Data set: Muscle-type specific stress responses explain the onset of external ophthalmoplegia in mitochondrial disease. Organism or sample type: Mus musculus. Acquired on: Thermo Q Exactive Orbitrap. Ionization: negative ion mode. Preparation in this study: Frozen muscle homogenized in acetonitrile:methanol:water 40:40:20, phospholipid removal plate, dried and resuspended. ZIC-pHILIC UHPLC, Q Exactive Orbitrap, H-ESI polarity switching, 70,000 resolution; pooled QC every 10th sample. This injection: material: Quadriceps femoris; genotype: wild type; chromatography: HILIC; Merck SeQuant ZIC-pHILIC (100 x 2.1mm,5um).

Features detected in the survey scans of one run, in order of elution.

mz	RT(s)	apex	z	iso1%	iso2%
817.066	566	5.0e5	-	-	-
265.094	566	4.3e5	-	-	-
61.006	567	7.5e6	-	-	-
141.049	567	5.6e6	-	-	-
168.078	567	2.9e6	-	-	-
60.981	567	1.9e6	-	-	-
333.038	567	1.3e6	-	-	-
195.125	567	1.3e6	-	-	-
599.139	567	7.0e5	-	-	-
59.780	567	4.3e5	-	-	-
240.112	568	3.2e6	-	-	-
795.275	568	1.9e6	1	43	-
757.320	568	1.1e6	-	-	-
166.099	568	7.7e5	-	-	-
222.089	568	6.5e5	-	-	-
61.006	569	8.6e6	-	-	-
239.102	569	1.8e6	-	-	-
239.105	569	1.1e6	-	-	-
618.155	569	8.1e5	-	-	-
322.064	569	6.0e5	-	-	-
397.159	569	4.5e5	-	-	-
421.017	571	7.1e5	-	-	-
239.018	571	5.7e5	-	-	-
308.099	571	4.6e5	-	-	-
118.051	572	6.0e6	-	-	-
61.005	572	4.1e6	-	-	-
538.984	572	1.6e6	-	-	-
61.044	572	8.1e5	-	-	-
440.031	572	7.1e5	-	-	-
416.981	572	3.6e5	-	-	-
435.115	573	6.5e5	-	-	-
143.108	573	4.0e5	-	-	-
157.123	573	3.8e5	-	-	-
168.007	573	3.2e5	-	-	-
290.088	573	2.7e5	-	-	-
421.194	574	1.2e6	-	-	-
274.177	574	6.6e5	-	-	-
396.130	574	4.6e5	-	-	-
181.072	575	2.3e6	-	-	-
157.037	575	1.6e6	-	-	-
